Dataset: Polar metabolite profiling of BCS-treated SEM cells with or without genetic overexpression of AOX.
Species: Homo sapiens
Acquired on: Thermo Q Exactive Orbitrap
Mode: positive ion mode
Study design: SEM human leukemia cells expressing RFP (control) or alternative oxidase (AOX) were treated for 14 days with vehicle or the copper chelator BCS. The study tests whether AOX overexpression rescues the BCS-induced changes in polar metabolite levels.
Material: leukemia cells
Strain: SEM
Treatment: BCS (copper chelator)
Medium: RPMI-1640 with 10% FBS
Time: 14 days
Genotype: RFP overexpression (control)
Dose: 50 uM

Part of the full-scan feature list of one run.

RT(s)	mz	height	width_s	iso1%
498	268.102	7.4e4	9	-
498	603.064	7.1e4	12	-
498	296.096	7.0e4	10	-
498	193.133	7.0e4	23	-
498	140.034	6.7e4	9	-
498	231.059	6.4e4	21	-
498	306.995	6.2e4	6	-
498	279.117	6.2e4	10	-
498	276.194	6.1e4	26	-
498	188.128	5.3e4	88	-
500	497.058	5.1e5	12	-
500	501.052	4.6e5	12	-
500	393.048	4.5e5	12	-
500	283.048	4.0e5	13	-
500	287.042	4.0e5	13	-
500	146.165	3.9e5	15	-
500	293.037	3.6e5	12	-
500	503.049	3.0e5	12	-
500	122.084	2.7e5	12	-
500	810.126	2.6e5	12	-
500	168.011	2.4e5	12	-
500	721.048	2.3e5	12	-
500	495.061	2.2e5	10	-
500	168.076	2.0e5	9	-
500	389.054	2.0e5	12	-
500	278.086	1.6e5	10	-
500	658.062	1.5e5	7	-
500	660.058	1.4e5	10	-
500	273.069	1.3e5	7	-
500	79.007	1.2e5	12	-
500	289.054	1.2e5	10	-
500	662.055	1.1e5	12	-
500	505.046	1.1e5	9	-
500	131.034	1.0e5	7	-
500	79.450	1.0e5	9	-
500	553.058	1.0e5	9	-
500	230.045	9.6e4	15	-
500	294.081	9.3e4	10	-
500	112.039	9.3e4	24	-
500	201.050	9.3e4	10	-
500	452.043	8.2e4	9	-
500	341.042	8.2e4	12	-
500	204.069	7.2e4	21	-
500	218.046	7.2e4	6	-
500	469.050	7.0e4	7	-
500	155.070	7.0e4	21	-
500	327.077	6.9e4	23	-
500	79.672	6.6e4	9	-
500	383.215	6.4e4	24	-
500	339.045	6.2e4	10	-
500	211.096	6.1e4	56	-
500	245.026	6.0e4	9	-
500	313.174	5.3e4	30	-
501	173.055	5.3e5	24	-
501	147.028	4.6e5	12	-
501	157.013	4.5e5	9	-
501	130.050	4.4e5	16	-
501	129.018	4.4e5	9	-
501	215.066	3.9e5	9	-
501	162.039	3.3e5	9	-
501	181.037	3.2e5	13	-
501	450.045	3.2e5	12	-
501	250.987	2.9e5	70	-
501	224.076	2.7e5	12	-
501	164.055	1.9e5	16	-
501	344.039	1.8e5	15	-
501	364.066	1.8e5	7	-
501	314.033	1.7e5	9	-
501	215.016	1.6e5	7	-
501	194.102	1.6e5	42	-
501	289.040	1.6e5	12	-
501	552.058	1.5e5	10	-
501	192.059	1.2e5	7	-
501	359.011	1.1e5	9	-
501	130.061	1.1e5	18	-
501	129.138	1.1e5	16	-
501	180.050	1.1e5	6	-
501	257.076	1.0e5	12	-
501	212.086	9.4e4	16	-
501	295.189	9.4e4	9	-
501	329.046	9.2e4	16	-
501	143.034	9.0e4	7	-
501	154.086	9.0e4	18	-
501	101.023	8.9e4	10	-
501	384.148	8.6e4	7	-
501	117.113	8.6e4	23	-
501	89.107	8.1e4	16	-
501	200.037	7.9e4	20	-
501	113.023	7.7e4	12	-
501	88.063	7.4e4	12	-
501	172.024	7.3e4	12	-
501	143.045	7.2e4	24	-
501	255.058	7.0e4	23	-
501	78.785	6.7e4	9	-
501	154.049	6.4e4	18	-
501	244.117	5.8e4	23	-
501	344.205	5.7e4	18	-
501	276.070	5.7e4	12	-
503	247.043	3.8e5	12	-
503	230.005	2.9e5	23	-
503	432.053	2.0e5	44	-
503	406.129	1.4e5	14	-
503	176.055	1.3e5	10	-
503	386.047	1.3e5	6	-
503	452.983	1.2e5	6	-
503	301.076	9.8e4	14	-
503	305.058	9.3e4	12	-
503	231.144	9.2e4	14	-
503	244.081	7.4e4	9	-
503	301.051	7.3e4	20	-
503	213.094	7.0e4	23	-
503	225.048	6.9e4	53	-
504	437.008	2.3e5	11	-
504	414.030	1.5e5	8	-
504	134.081	1.5e5	15	-
504	431.000	1.2e5	9	-
504	145.099	8.3e4	11	-
504	229.042	6.8e4	17	-
506	298.076	8.1e4	9	-
507	146.117	3.5e4	20	-
509	192.086	1.6e5	12	-
509	361.206	4.3e4	6	-
509	198.112	3.5e4	9	-
510	146.081	9.4e4	21	-
510	688.106	7.3e4	9	-
510	291.068	6.7e4	18	-
510	203.175	6.2e4	36	-
510	115.094	4.7e4	32	-
510	236.149	4.7e4	14	-
512	666.128	4.9e5	11	22
512	314.083	3.0e5	11	13
512	322.105	1.5e5	11	-
512	367.091	1.2e5	35	-
512	164.067	1.1e5	30	-
512	123.988	5.9e4	11	-
512	176.139	5.8e4	26	-
512	330.057	5.6e4	8	-
512	236.112	5.6e4	17	-
512	261.120	5.2e4	14	-
512	347.056	4.9e4	18	-
512	332.073	4.8e4	12	-
512	206.102	4.4e4	14	-
512	413.991	4.3e4	15	-
512	597.986	3.5e4	11	-
512	96.044	3.4e4	20	-
512	186.112	3.4e4	12	-
514	141.999	2.4e5	14	-
514	196.073	1.1e5	26	-
514	185.963	5.0e4	12	-
514	185.164	3.8e4	17	-
515	247.139	3.1e5	14	-
515	581.991	9.8e4	14	-
515	346.122	5.3e4	8	-
515	198.148	5.0e4	35	-
515	307.025	4.4e4	15	-
515	230.113	3.9e4	9	-
515	177.148	3.6e4	17	-
515	245.193	3.4e4	17	-
517	565.995	1.1e5	12	-
517	205.118	9.7e4	12	-
517	219.097	5.6e4	14	-
518	563.107	1.6e5	12	27
518	191.102	1.1e5	11	-
518	316.117	9.4e4	11	-
518	187.107	6.9e4	11	-
518	141.040	4.9e4	18	-
518	196.126	4.7e4	29	-
518	156.987	4.2e4	23	-
520	311.107	2.0e5	12	-
520	348.067	1.4e5	12	-
520	327.102	1.4e5	11	-
520	344.107	1.1e5	11	-
520	255.008	1.1e5	27	-
520	120.061	6.7e4	9	-
520	429.168	6.3e4	8	-
520	329.117	6.0e4	9	-
520	187.096	3.7e4	18	-
520	198.043	3.4e4	8	-
521	132.076	5.2e5	8	-
521	274.091	5.2e5	15	12
521	292.102	4.2e5	14	12
521	121.069	4.2e5	11	13
521	124.072	1.6e5	11	-
521	332.112	7.2e4	9	-
521	120.070	6.0e4	11	-
521	354.075	5.1e4	9	-
521	581.006	5.1e4	9	-
521	151.111	4.3e4	27	-
521	139.111	4.2e4	21	-
521	91.054	3.9e4	20	-
521	538.161	3.5e4	11	-
521	403.303	3.4e4	15	-
523	196.064	1.6e5	11	-
523	132.058	1.2e5	15	-
523	582.986	1.1e5	15	-
523	401.212	5.0e4	30	-
523	178.107	3.9e4	26	-
523	436.339	3.8e4	17	-
523	326.252	3.4e4	18	-
524	229.118	7.3e4	21	-
